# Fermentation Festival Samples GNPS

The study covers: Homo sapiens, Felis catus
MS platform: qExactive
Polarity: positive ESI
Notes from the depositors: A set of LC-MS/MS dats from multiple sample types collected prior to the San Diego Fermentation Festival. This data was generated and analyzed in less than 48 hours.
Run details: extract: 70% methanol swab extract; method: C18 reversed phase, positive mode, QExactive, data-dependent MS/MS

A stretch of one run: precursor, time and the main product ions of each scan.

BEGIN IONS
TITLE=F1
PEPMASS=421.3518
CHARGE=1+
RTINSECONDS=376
107.0705 3
109.1013 2
111.1172 1
121.1011 1
133.0859 100
151.0966 7
177.1121 12
195.1218 5
239.1487 10
END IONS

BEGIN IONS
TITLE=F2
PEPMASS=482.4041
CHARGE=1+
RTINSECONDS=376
107.0705 1
111.1172 2
113.1325 1
117.0912 2
131.0701 1
133.0858 100
151.0961 3
177.1118 21
183.2105 1
195.1222 4
239.1479 5
283.1744 12
END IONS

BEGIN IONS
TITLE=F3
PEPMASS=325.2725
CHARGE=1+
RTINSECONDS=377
107.0856 14
109.1014 53
119.0855 6
121.1012 17
123.1169 37
131.0853 5
133.1011 8
135.1168 15
137.1324 16
141.1274 5
147.1166 7
149.1324 12
153.1277 6
161.1318 6
163.1489 6
167.1438 6
173.1326 5
183.1380 7
187.1479 7
289.2514 7
307.2625 21
325.2710 100
END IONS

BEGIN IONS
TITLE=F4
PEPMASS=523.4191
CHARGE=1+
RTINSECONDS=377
103.0393 11
103.0760 3
107.0861 2
111.1172 2
117.0913 4
125.1321 2
133.0859 100
177.1121 17
187.1139 2
211.0937 13
447.3483 3
END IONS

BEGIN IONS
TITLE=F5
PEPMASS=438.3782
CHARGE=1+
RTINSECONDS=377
107.0706 2
111.1171 1
113.1325 1
133.0858 100
151.0963 7
177.1120 14
195.1225 7
239.1485 24
END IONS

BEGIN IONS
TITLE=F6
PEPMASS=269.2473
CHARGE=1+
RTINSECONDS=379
107.0858 50
109.1014 44
111.0807 26
111.1170 31
115.0756 7
121.1013 94
123.1168 33
125.0960 26
125.1326 11
135.1168 100
137.1324 21
139.1115 25
149.1324 73
151.1480 8
153.1272 16
163.1479 42
167.1427 11
177.1636 22
181.1584 9
219.2103 62
233.2256 21
237.2209 25
END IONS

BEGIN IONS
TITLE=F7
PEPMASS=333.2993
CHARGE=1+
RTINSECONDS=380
107.0705 22
133.0858 66
149.0592 4
151.0964 100
174.0882 2
305.2178 3
END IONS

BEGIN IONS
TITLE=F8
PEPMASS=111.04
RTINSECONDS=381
111.0444 28
111.0559 8
111.0807 100
111.0918 32
END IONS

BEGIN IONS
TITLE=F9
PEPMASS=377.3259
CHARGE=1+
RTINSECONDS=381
107.0704 14
107.0854 2
111.1172 2
121.1005 2
133.0859 100
149.0235 2
149.1325 3
151.0964 18
157.1007 11
159.1169 10
161.1326 2
171.1168 2
177.1117 15
195.1225 36
197.1329 2
END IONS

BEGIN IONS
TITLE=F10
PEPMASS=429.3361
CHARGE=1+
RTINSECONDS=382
107.0857 52
109.1015 72
111.1170 32
121.1013 60
123.1169 47
133.1008 28
135.1167 100
137.0596 47
145.1009 26
147.1167 29
149.1324 40
153.0544 27
157.1006 23
159.1166 28
161.1320 25
163.1481 48
177.1640 27
253.1953 27
275.2729 34
393.3558 34
411.3153 25
411.3717 28
END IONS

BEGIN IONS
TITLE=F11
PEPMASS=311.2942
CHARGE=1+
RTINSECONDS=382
107.0857 96
109.1015 72
111.0806 33
111.1169 45
115.0755 13
121.1013 85
123.1167 40
125.0962 49
129.0911 13
135.1167 100
139.1115 46
149.1324 86
153.1271 31
163.1479 46
167.1431 29
177.1640 36
181.1583 15
191.1792 19
209.1172 23
219.2104 13
237.1113 18
275.2724 39
END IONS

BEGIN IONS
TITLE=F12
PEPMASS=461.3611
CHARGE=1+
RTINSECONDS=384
105.0701 3
107.0858 4
109.0650 7
109.1014 8
111.0808 3
111.1169 3
113.0596 4
121.1016 4
123.1169 3
125.0961 3
133.1010 3
135.1167 7
147.1167 3
149.1326 4
153.0909 100
163.1478 4
179.1063 8
275.2734 7
397.3467 3
415.3571 16
425.3431 4
443.3527 19
END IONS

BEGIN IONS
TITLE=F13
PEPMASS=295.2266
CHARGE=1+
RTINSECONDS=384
101.0238 38
105.0701 47
107.0858 62
109.1014 90
119.0858 76
121.1013 57
123.1167 59
133.1011 92
135.1167 51
137.0961 52
141.1278 32
147.1168 73
149.1326 38
151.1117 39
161.1323 52
175.1476 43
179.1429 71
193.1589 74
245.2260 70
249.2219 33
277.2159 87
295.2275 100
END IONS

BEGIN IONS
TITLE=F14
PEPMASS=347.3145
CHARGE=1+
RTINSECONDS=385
107.0707 22
133.0860 89
151.0964 100
268.0282 3
END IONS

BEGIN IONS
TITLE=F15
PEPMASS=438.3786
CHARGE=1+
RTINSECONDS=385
107.0860 3
131.0714 3
133.0859 100
151.0962 5
175.0972 5
177.1119 20
195.1235 3
239.1483 26
320.1071 3
363.7236 3
379.2130 4
380.2509 3
397.7774 3
END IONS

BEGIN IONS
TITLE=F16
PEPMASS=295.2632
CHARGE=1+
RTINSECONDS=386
101.0238 24
105.0703 29
107.0858 42
109.1014 100
111.1173 30
119.0856 53
121.1013 59
123.1170 50
133.1012 70
135.1170 42
137.0960 33
147.1169 53
149.1326 33
151.1115 33
161.1327 44
163.1479 30
165.1274 25
175.1476 32
179.1423 24
245.2261 88
263.2371 56
277.2153 36
END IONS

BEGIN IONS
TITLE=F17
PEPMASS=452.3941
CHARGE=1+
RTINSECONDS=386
103.0756 1
111.1173 1
125.1327 1
133.0859 100
143.0704 1
151.0962 8
177.1122 16
195.1220 7
239.1486 25
447.3381 1
END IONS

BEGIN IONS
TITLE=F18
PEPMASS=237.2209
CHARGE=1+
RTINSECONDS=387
107.0858 50
109.1014 43
111.0806 15
111.1171 17
113.0961 5
121.1013 58
123.1169 30
125.0961 8
125.1327 3
127.1123 2
135.1168 72
137.1322 20
139.0516 2
139.1116 9
149.1324 56
151.1476 2
153.1272 2
163.1478 33
167.1426 2
177.1632 9
219.2105 100
237.2209 90
END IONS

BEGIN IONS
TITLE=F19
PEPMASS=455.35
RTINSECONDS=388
102.0679 5
107.0859 6
109.1015 9
111.0806 7
121.1014 11
123.1169 15
133.0859 24
133.1006 5
135.1168 13
137.1324 10
149.1324 5
161.1324 5
177.1119 7
229.1950 5
231.2108 6
243.2105 9
245.2262 100
269.2259 20
325.2885 28
409.3483 6
437.3428 13
455.3552 18
END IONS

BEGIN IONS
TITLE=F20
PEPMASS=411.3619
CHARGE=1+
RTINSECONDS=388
107.0859 7
109.1015 9
133.1012 8
135.1168 9
145.1011 8
147.1166 8
157.1011 30
159.1169 18
161.1323 8
171.1167 9
175.1114 9
185.1321 8
197.1325 9
199.1482 9
211.1481 11
213.1639 7
225.1635 8
229.1590 8
239.1790 8
253.1946 13
393.3514 64
411.3619 100
END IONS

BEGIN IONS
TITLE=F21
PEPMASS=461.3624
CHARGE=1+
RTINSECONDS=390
107.0859 33
109.1014 39
121.1016 32
123.1170 34
133.1012 33
135.1167 42
145.1010 40
147.1167 31
153.0910 98
157.1010 29
159.1166 34
185.1326 34
197.1323 36
199.1478 44
213.1636 34
225.1631 31
239.1788 66
285.1851 56
379.3361 100
397.3512 38
425.3428 74
443.3543 46
END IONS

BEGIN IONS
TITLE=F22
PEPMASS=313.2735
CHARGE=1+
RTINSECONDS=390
103.0760 11
109.1015 38
111.1172 7
121.1013 2
123.1169 16
127.1124 3
133.1014 3
135.1166 2
137.1326 9
149.1320 3
155.1073 2
169.1219 14
183.1387 4
239.2359 3
257.2467 21
313.2740 100
END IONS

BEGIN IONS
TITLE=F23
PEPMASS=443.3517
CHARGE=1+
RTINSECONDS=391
105.0700 33
109.1014 34
131.0855 31
133.1012 37
135.1167 30
145.1011 53
157.1011 44
159.1167 36
161.1324 32
171.1166 39
183.1166 48
185.1325 61
197.1323 62
199.1478 75
211.1479 39
213.1637 42
225.1634 42
239.1790 100
285.1848 38
379.3356 86
397.3471 30
425.3431 46
END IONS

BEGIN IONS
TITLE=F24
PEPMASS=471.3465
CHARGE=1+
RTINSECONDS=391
107.0860 4
109.1014 6
121.1011 7
123.1168 4
125.0598 3
133.1013 4
135.1170 3
147.1167 7
149.1327 4
161.1323 17
187.1479 3
189.1642 3
191.1795 10
203.1792 4
205.1578 5
351.3036 6
369.3149 41
383.3305 5
393.3140 7
411.3252 100
435.3265 10
453.3355 11
END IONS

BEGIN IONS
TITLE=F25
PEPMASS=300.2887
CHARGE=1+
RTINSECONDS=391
100.0760 45
107.0860 34
109.1015 58
111.0806 41
111.1172 100
114.0914 50
121.1014 50
123.1167 29
125.0962 31
125.1326 22
128.1073 23
135.1168 56
139.1119 19
149.1325 51
153.1275 14
163.1481 22
177.1638 16
240.2679 18
247.2414 31
265.2522 21
282.2790 52
300.2888 49
END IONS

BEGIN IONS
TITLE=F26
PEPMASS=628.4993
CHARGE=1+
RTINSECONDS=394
103.0756 2
111.1170 5
117.0911 12
125.1325 2
127.1482 2
131.0704 4
133.0859 100
135.1012 1
141.1631 1
175.0964 1
177.1121 20
285.2779 1
395.3602 1
447.3452 1
END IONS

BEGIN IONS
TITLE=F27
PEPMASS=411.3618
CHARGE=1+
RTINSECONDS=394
109.1015 12
119.0858 7
121.1013 8
123.1169 8
133.1010 10
135.1168 10
145.1012 11
147.1165 10
157.1011 21
159.1167 32
161.1323 9
171.1164 9
173.1322 9
175.1116 8
177.1272 14
197.1322 8
211.1480 11
225.1637 8
253.1951 15
271.2051 8
393.3514 62
411.3617 100
END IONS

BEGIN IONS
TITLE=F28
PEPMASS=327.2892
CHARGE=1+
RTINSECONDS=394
105.0700 14
107.0858 24
109.1014 100
111.1171 69
119.0857 28
121.1014 89
123.1172 75
125.1326 15
133.1012 46
135.1167 29
137.1322 47
139.1115 12
147.1170 35
151.1116 15
155.1428 92
161.1314 45
175.1479 32
189.1631 13
263.2729 13
273.2578 32
281.2834 25
291.2680 16
END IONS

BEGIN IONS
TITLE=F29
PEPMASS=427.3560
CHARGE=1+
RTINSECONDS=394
105.0701 6
107.0860 6
109.1012 10
135.1169 7
159.1169 8
161.0962 7
175.1116 9
185.1324 8
191.1788 6
213.1639 6
243.1741 9
269.1886 6
289.1802 6
311.2340 8
325.2523 6
339.2675 21
340.2757 59
353.2815 6
381.3145 100
391.3383 7
409.3043 22
409.3454 12
END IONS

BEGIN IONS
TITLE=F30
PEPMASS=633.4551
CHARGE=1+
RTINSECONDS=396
125.0968 1
133.0868 3
147.0808 1
310.9877 1
317.2109 3
321.2417 4
335.2184 18
441.8299 1
615.4607 18
633.4548 100
END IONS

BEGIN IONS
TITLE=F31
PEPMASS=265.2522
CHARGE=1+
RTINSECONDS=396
107.0858 34
109.1015 69
111.0807 11
111.1171 36
113.0961 5
121.1013 76
123.1169 32
125.0962 8
125.1325 10
135.1168 74
137.1322 15
139.1115 8
149.1323 52
151.1483 13
153.1272 5
163.1480 37
165.1638 12
177.1636 23
191.1793 20
205.1949 6
247.2417 98
265.2522 100
END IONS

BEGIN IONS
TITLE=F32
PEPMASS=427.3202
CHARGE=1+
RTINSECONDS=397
107.0856 4
109.1015 5
121.1013 3
123.1170 3
135.1165 4
149.1324 3
159.1169 3
161.0959 3
175.1113 3
191.1792 3
201.1272 3
225.1633 5
243.1745 9
269.1896 3
289.1801 5
311.2364 6
325.2529 4
339.2678 16
340.2756 38
353.2830 4
381.3147 100
409.3061 16
END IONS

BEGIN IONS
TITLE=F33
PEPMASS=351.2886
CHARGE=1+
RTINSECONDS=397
107.0858 10
109.1012 18
111.0441 10
111.1172 11
119.0858 11
121.1014 16
123.1172 17
133.1008 23
135.1169 12
147.1165 15
149.1324 10
161.1326 15
175.1479 14
179.1058 6
189.1633 14
193.1220 21
203.1792 9
207.1379 10
221.1531 10
235.1688 10
305.2847 13
333.2787 100
END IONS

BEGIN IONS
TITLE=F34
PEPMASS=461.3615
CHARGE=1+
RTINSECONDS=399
107.0494 21
107.0856 17
109.1013 33
111.1170 16
121.1011 22
123.1168 22
133.1010 21
135.1168 20
145.1012 18
147.1166 24
161.0958 15
161.1319 17
189.0908 27
285.1850 23
301.2896 29
325.2879 15
343.2971 23
383.3304 16
397.3481 17
407.3306 18
425.3404 57
443.3518 100
END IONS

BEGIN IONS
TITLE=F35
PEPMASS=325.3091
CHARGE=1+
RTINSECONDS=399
107.0859 74
109.1014 76
111.0806 35
111.1173 39
121.1013 95
123.1171 45
125.0959 33
135.1168 100
137.1320 17
139.1115 40
149.1322 65
153.1275 37
163.1481 56
167.1428 23
177.1645 31
181.1584 10
191.1795 22
205.1941 16
219.2101 7
289.2867 31
307.1895 8
307.2968 9
END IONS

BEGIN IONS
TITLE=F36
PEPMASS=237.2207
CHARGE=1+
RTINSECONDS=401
107.0857 35
109.1014 44
111.0807 12
111.1169 20
113.0962 6
115.1110 2
121.1012 71
123.1168 34
125.0961 8
125.1324 3
135.1167 73
137.1322 24
139.1115 7
149.1322 60
151.1484 3
153.1274 6
163.1479 37
167.1424 3
177.1635 12
191.1788 2
219.2103 100
237.2208 96
END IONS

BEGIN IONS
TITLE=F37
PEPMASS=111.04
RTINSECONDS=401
102.9564 100
106.0150 58
106.8559 45
END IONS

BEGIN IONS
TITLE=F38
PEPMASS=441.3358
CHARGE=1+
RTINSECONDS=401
107.0858 5
109.1014 7
121.1014 7
123.1169 6
133.1010 6
135.1168 7
137.1325 6
147.1162 4
159.1167 4
175.1479 5
187.1482 4
191.1788 5
203.1801 4
215.1792 5
217.1952 4
285.1853 7
327.2679 6
340.2754 35
341.2833 38
405.3126 7
423.3243 100
441.3310 66
END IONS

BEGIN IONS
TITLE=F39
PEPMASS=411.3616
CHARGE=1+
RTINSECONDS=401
107.0857 18
109.1014 32
121.1012 25
123.1168 21
131.0855 17
133.1012 26
135.1166 21
145.1012 36
147.1165 34
157.1010 46
159.1167 45
161.1323 22
171.1168 22
173.1322 23
175.1117 51
185.1321 17
211.1481 17
213.1642 20
253.1946 33
369.3149 51
393.3529 100
411.3659 80
END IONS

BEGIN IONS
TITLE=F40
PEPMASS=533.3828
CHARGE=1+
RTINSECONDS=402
101.0601 21
107.0858 4
108.0870 3
201.1118 4
233.1142 100
235.1301 6
321.2392 7
323.2553 17
333.2029 6
533.3788 36
END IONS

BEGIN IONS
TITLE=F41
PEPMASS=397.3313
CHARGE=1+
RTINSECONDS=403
105.0702 26
107.0860 35
109.1014 63
111.1168 13
119.0858 39
121.1012 64
123.1168 36
125.0964 13
133.1010 32
135.1171 32
139.1116 28
145.1014 13
147.1167 29
149.1324 12
155.1433 13
159.1164 16
161.1328 15
163.1477 13
173.1322 12
361.3104 43
379.3223 100
397.3357 27
END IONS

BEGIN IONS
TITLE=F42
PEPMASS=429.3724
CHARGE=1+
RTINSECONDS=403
107.0858 23
109.1014 32
111.1171 20
119.0857 18
121.1013 23
123.1168 21
133.1011 22
135.1167 23
145.1010 19
147.1166 30
149.1325 19
157.1011 25
159.1166 39
161.1323 26
171.1165 18
173.1322 19
175.1116 31
189.1270 20
199.1479 17
253.1945 25
393.3514 76
411.3625 100
END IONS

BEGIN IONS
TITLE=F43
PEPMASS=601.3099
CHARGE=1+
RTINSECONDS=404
177.0284 5
179.0676 20
213.0283 4
215.0440 3
241.0227 2
259.0338 42
287.1005 2
315.0961 100
369.1063 4
371.1240 2
397.1029 3
425.1702 6
427.1841 4
443.1798 15
445.1938 4
453.1640 2
471.1748 19
499.2422 61
501.2579 9
527.2374 30
545.2477 19
601.3110 59
END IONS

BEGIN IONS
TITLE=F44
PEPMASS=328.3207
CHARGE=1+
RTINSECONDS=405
109.1014 18
110.1046 4
111.1170 13
123.1168 5
137.1327 4
301.9942 4
310.3098 43
311.2937 100
328.3205 20
END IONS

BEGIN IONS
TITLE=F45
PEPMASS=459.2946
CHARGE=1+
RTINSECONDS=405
107.0857 1
109.0286 2
109.1016 2
119.0856 1
121.1011 1
123.1171 1
125.0232 1
127.0390 28
133.1012 1
145.1008 1
147.1165 1
153.0180 9
171.0287 10
181.0126 1
187.1482 1
199.0235 100
207.1741 2
217.0341 16
251.1629 3
447.3484 1
END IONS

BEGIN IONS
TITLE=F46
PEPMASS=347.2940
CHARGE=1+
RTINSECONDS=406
103.0756 40
105.0702 42
107.0857 53
109.1012 59
111.1170 30
119.0859 42
121.1012 59
123.1169 39
133.1012 58
135.1167 68
147.1167 84
149.1324 33
151.1115 24
161.1325 84
163.1482 23
165.1270 28
175.1476 35
179.1428 24
189.1640 100
203.1789 84
217.1952 13
301.2888 73
END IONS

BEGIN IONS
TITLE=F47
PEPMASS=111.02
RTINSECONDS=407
102.9568 100
106.0152 82
END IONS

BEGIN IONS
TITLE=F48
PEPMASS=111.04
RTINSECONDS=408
102.9566 100
END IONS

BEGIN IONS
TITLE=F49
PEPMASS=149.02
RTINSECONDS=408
103.0549 1
105.0338 60
107.0491 1
107.0858 3
111.0443 1
121.0285 15
121.0396 2
121.0649 1
121.1011 4
131.0492 3
149.0232 100
END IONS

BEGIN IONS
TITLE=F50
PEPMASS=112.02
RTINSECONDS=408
100.5104 100
100.9571 75
109.5157 47
END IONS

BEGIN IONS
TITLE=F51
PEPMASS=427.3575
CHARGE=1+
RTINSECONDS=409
107.0858 17
109.1014 41
111.0805 25
121.1012 25
123.1169 14
135.1166 14
137.1325 14
145.1008 19
147.1169 21
159.1166 29
161.1324 18
173.1324 16
185.1321 16
187.1476 21
191.1065 23
237.1640 14
287.1989 17
297.2205 33
315.2312 36
391.3372 26
409.3478 56
427.3557 100
END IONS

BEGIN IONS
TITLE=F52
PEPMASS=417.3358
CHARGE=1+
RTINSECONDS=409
109.1014 6
121.1013 7
123.1168 3
133.1013 3
135.0807 4
135.1168 2
145.1010 2
147.1172 2
159.1167 2
173.1321 2
185.1326 2
217.1949 3
227.1781 3
273.2206 11
283.2411 3
323.2734 10
341.2834 100
363.3040 4
381.3142 41
381.3605 2
399.3269 9
417.3405 2
END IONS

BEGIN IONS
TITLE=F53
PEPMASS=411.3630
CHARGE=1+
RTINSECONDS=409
105.0704 21
107.0858 34
109.1014 47
119.0855 22
121.1012 41
123.1170 22
133.1009 31
135.1165 35
145.1010 26
147.1167 29
149.1321 23
157.1008 41
159.1167 52
161.1322 26
173.1328 21
175.1474 17
187.1481 18
189.1632 22
201.1634 32
253.1942 29
393.3519 100
411.3687 93
END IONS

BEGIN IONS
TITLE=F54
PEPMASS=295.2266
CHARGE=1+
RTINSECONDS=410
105.0703 28
107.0858 55
109.1016 49
111.0805 25
119.0858 26
121.1017 39
123.1172 19
125.0962 56
133.1008 35
135.1163 43
139.1117 12
147.1167 35
149.1327 12
151.1118 55
161.1323 27
163.1115 22
165.1275 37
171.1166 12
221.1179 23
259.2037 18
277.2164 100
295.2302 28
END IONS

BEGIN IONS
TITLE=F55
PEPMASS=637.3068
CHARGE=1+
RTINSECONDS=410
133.1009 1
147.1166 8
189.1635 1
227.0457 2
239.0464 8
283.1085 1
295.1089 3
337.0230 48
351.1711 1
393.0856 46
413.0536 3
469.1169 29
525.1794 100
581.2419 92
637.3127 2
END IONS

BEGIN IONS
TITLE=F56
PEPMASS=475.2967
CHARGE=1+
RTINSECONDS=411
251.0462 43
307.1088 100
363.1713 89
419.2362 1
END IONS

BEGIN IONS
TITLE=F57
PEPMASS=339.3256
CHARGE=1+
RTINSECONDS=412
107.0860 61
109.1015 59
111.0805 28
111.1170 41
115.0753 17
121.1014 85
123.1170 41
125.0960 37
129.0911 14
135.1168 100
137.1326 19
139.1114 48
149.1323 83
153.1270 29
163.1479 58
167.1429 21
177.1633 45
181.1589 19
191.1793 23
205.1948 18
303.3031 31
321.3145 14
END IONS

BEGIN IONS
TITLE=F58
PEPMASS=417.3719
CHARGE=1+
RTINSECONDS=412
105.0700 9
107.0858 9
109.1016 14
111.1171 8
119.0856 8
121.1013 10
123.1170 10
133.1013 14
135.1167 11
145.1012 12
147.1167 12
149.1324 8
159.1167 31
161.1321 11
173.1321 12
177.1274 8
187.1479 11
201.1631 10
213.1632 11
241.1947 9
381.3518 51
399.3622 100
END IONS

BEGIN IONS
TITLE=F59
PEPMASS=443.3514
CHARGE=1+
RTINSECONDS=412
105.0702 77
107.0858 42
109.1014 65
119.0855 30
121.1012 48
123.0804 22
123.1170 39
133.1011 45
135.1167 40
137.1326 28
145.1011 32
147.1165 31
149.1322 32
161.1320 27
163.1481 24
285.1852 27
341.2822 32
365.2829 37
397.3062 47
407.3308 35
425.3411 100
443.3484 93
END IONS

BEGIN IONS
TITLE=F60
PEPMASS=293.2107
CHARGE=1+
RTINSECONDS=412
107.0858 4
109.1016 11
119.0856 10
121.1014 12
123.0804 5
125.0960 12
131.0858 4
133.1010 5
135.1164 5
137.0959 5
145.1009 13
147.1166 6
149.0962 19
151.1116 100
159.1168 5
163.1113 23
165.1272 10
177.1273 20
205.1214 5
223.1324 29
275.1996 22
293.2108 56
END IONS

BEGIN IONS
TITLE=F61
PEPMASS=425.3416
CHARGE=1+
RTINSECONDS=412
107.0858 32
109.1014 48
119.0858 24
121.1013 43
123.1169 21
133.1011 52
135.1167 42
137.1324 22
145.1010 23
147.1166 51
149.1323 28
159.1165 25
161.1323 100
175.1477 23
189.1635 45
191.1793 59
203.1802 26
217.1585 20
217.1945 29
285.1848 20
407.3291 20
425.3403 70
END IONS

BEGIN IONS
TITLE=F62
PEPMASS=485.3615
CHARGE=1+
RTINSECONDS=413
109.1014 43
121.1012 12
123.1168 45
133.1013 13
135.1170 14
137.1323 100
149.1324 19
161.1323 14
173.1321 17
179.1794 15
191.1792 15
201.1635 21
217.1949 10
233.1531 11
245.1533 20
247.1691 16
275.2005 10
301.2151 10
351.3040 13
379.3361 12
425.3406 44
485.3611 84
END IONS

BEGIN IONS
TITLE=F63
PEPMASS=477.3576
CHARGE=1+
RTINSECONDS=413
109.1014 12
111.1167 10
131.0854 11
133.1010 10
177.0906 13
213.1638 12
215.1276 11
216.1308 10
245.1533 14
273.1853 13
301.2164 11
309.1146 10
353.3186 27
364.1751 10
365.1783 15
369.3507 11
371.3306 10
399.3253 100
413.3405 99
431.3523 24
441.3351 18
459.3465 15
END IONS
